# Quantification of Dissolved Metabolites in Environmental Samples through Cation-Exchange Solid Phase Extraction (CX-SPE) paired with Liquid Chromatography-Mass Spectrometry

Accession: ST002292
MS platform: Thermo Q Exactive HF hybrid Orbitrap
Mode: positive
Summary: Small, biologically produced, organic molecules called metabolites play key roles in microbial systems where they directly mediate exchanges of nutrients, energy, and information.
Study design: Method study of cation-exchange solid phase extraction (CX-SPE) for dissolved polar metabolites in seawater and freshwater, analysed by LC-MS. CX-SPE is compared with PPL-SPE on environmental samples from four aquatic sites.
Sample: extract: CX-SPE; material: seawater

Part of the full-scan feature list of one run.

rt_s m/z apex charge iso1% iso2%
395 297.192 1.5e4 - - -
396 195.113 2.8e4 - - -
396 91.042 2.7e4 - - -
396 154.098 2.3e4 - - -
396 136.051 1.9e4 - - -
396 444.168 1.7e4 - - -
396 167.082 1.6e4 - - -
396 506.225 1.5e4 - - -
397 61.068 1.7e4 - - -
397 189.020 1.6e4 - - -
397 503.124 6.4e4 - - -
397 188.128 2.3e4 - - -
398 447.160 6.1e4 - - -
398 175.098 2.3e4 - - -
398 237.076 1.6e4 - - -
399 461.139 3.8e4 - - -
399 445.667 3.4e4 - - -
399 67.030 1.8e4 - - -
399 234.185 1.6e4 - - -
400 210.074 8.2e4 - - -
400 474.145 3.9e4 - - -
400 140.118 3.0e4 - - -
400 505.121 3.0e4 - - -
400 141.114 2.3e4 - - -
400 136.076 2.2e4 - - -
400 466.991 2.1e4 - - -
400 165.139 2.1e4 - - -
400 182.118 2.0e4 - - -
400 352.047 1.7e4 - - -
400 82.049 1.7e4 - - -
400 264.160 1.6e4 - - -
400 170.129 1.4e4 - - -
401 656.253 6.2e4 - - -
401 251.055 3.5e4 - - -
401 126.078 3.0e4 - - -
401 315.301 3.0e4 - - -
401 540.535 2.5e4 - - -
401 244.264 2.5e4 - - -
401 198.186 2.3e4 - - -
401 78.956 2.0e4 - - -
401 216.066 1.9e4 - - -
401 258.243 1.6e4 - - -
402 358.163 2.9e4 - - -
402 224.092 2.1e4 - - -
402 109.102 2.0e4 - - -
403 89.108 3.2e4 - - -
403 170.081 3.1e4 - - -
403 261.121 2.6e4 - - -
403 304.176 2.1e4 - - -
403 222.113 1.8e4 - - -
404 132.056 1.8e4 - - -
404 88.022 1.8e4 - - -
404 149.060 1.8e4 - - -
405 163.017 3.9e4 - - -
405 556.661 3.1e4 - - -
405 382.201 2.9e4 - - -
405 245.113 2.8e4 - - -
405 189.095 2.5e4 - - -
405 232.062 2.4e4 - - -
405 289.176 2.1e4 - - -
405 399.972 1.9e4 - - -
406 668.157 7.8e4 1 33 -
406 178.108 2.3e4 - - -
406 261.160 2.3e4 - - -
406 175.098 2.0e4 - - -
406 198.112 1.9e4 - - -
407 117.066 2.9e4 - - -
407 110.080 2.1e4 - - -
407 245.096 1.9e4 - - -
407 421.233 1.8e4 - - -
407 406.189 1.5e4 - - -
408 168.065 1.6e4 - - -
410 345.181 2.5e4 - - -
410 312.144 1.8e4 - - -
411 126.077 3.9e4 - - -
411 261.955 3.7e4 - - -
411 281.150 3.5e4 - - -
411 154.050 3.4e4 - - -
411 411.261 2.9e4 - - -
411 394.234 2.7e4 - - -
411 233.915 2.0e4 - - -
411 579.278 1.9e4 - - -
411 341.104 1.9e4 - - -
411 120.056 1.9e4 - - -
411 475.297 1.9e4 - - -
411 109.102 1.9e4 - - -
411 255.207 1.6e4 - - -
411 152.118 1.5e4 - - -
412 468.972 7.9e4 - - -
412 446.990 6.7e4 - - -
412 680.061 5.4e4 - - -
412 82.053 2.6e4 - - -
412 435.087 2.5e4 - - -
412 329.171 2.4e4 - - -
412 240.142 2.4e4 - - -
412 113.060 2.1e4 - - -
412 217.107 2.1e4 - - -
412 100.087 2.0e4 - - -
412 140.107 1.9e4 - - -
412 98.061 1.9e4 - - -
413 280.121 4.6e4 - - -
413 368.050 4.5e4 - - -
413 425.009 3.9e4 - - -
413 290.073 3.6e4 - - -
413 240.123 2.5e4 - - -
413 658.078 2.1e4 - - -
413 506.225 1.6e4 - - -
413 151.033 2.2e4 - - -
413 243.044 2.0e4 - - -
413 285.973 2.0e4 - - -
413 659.287 1.6e4 - - -
414 153.066 2.2e4 - - -
415 226.211 2.9e4 - - -
415 158.118 2.5e4 - - -
415 680.480 2.4e4 - - -
415 675.106 2.2e4 - - -
415 179.064 1.7e4 - - -
416 100.059 3.2e4 - - -
416 215.103 3.0e4 - - -
416 674.108 2.7e4 - - -
416 188.128 2.0e4 - - -
416 532.439 1.8e4 - - -
417 162.113 4.2e4 - - -
417 286.249 4.2e4 - - -
417 646.174 3.3e4 - - -
417 150.113 2.7e4 - - -
417 273.147 2.7e4 - - -
417 113.084 2.3e4 - - -
417 243.134 2.0e4 - - -
417 195.099 1.6e4 - - -
418 142.086 7.1e4 - - -
418 142.080 5.5e4 - - -
418 189.114 3.3e4 - - -
418 668.657 2.8e4 2 99 -
418 562.612 2.5e4 - - -
418 245.096 2.3e4 - - -
418 152.107 1.4e4 - - -
418 216.124 1.4e4 - - -
418 202.108 1.4e4 - - -
419 127.062 1.8e4 - - -
420 372.961 2.4e4 - - -
420 430.020 2.0e4 - - -
420 172.097 1.8e4 - - -
420 421.233 1.8e4 - - -
420 314.179 1.6e4 - - -
421 556.661 3.1e4 - - -
421 159.028 3.0e4 - - -
421 183.077 2.0e4 - - -
422 170.129 1.7e4 - - -
425 139.098 2.3e4 - - -
425 182.081 2.1e4 - - -
425 222.113 1.8e4 - - -
425 345.181 1.6e4 - - -
425 100.051 1.5e4 - - -
425 121.076 1.5e4 - - -
426 530.143 1.9e4 - - -
426 208.170 1.8e4 - - -
427 407.050 2.7e4 - - -
427 251.223 2.4e4 - - -
427 369.102 2.1e4 - - -
427 659.287 1.9e4 - - -
427 208.097 1.8e4 - - -
427 209.129 1.8e4 - - -
427 150.091 1.7e4 - - -
427 235.108 1.7e4 - - -
428 148.097 2.8e4 - - -
428 240.123 2.1e4 - - -
428 167.118 2.0e4 - - -
428 109.102 2.0e4 - - -
428 98.097 2.0e4 - - -
428 181.034 2.5e4 - - -
428 134.118 1.4e4 - - -
429 100.087 2.0e4 - - -
430 193.095 8.2e4 - - -
430 142.080 4.7e4 - - -
430 98.091 3.9e4 - - -
430 540.535 2.0e4 - - -
430 138.969 1.7e4 - - -
431 214.126 6.1e4 - - -
431 143.118 2.1e4 - - -
431 170.165 1.6e4 - - -
432 128.076 2.5e4 - - -
432 338.161 1.9e4 - - -
433 216.067 3.0e4 - - -
433 261.160 2.5e4 - - -
433 326.056 2.3e4 - - -
433 564.259 2.0e4 - - -
433 167.005 1.9e4 - - -
433 294.134 1.8e4 - - -
433 102.055 1.8e4 - - -
433 275.104 1.8e4 - - -
433 172.097 1.7e4 - - -
434 121.029 2.5e4 - - -
434 154.098 2.2e4 - - -
434 397.398 2.2e4 - - -
434 189.020 2.1e4 - - -
434 447.691 2.0e4 - - -
434 167.082 1.9e4 - - -
434 335.158 1.8e4 - - -
434 237.076 1.8e4 - - -
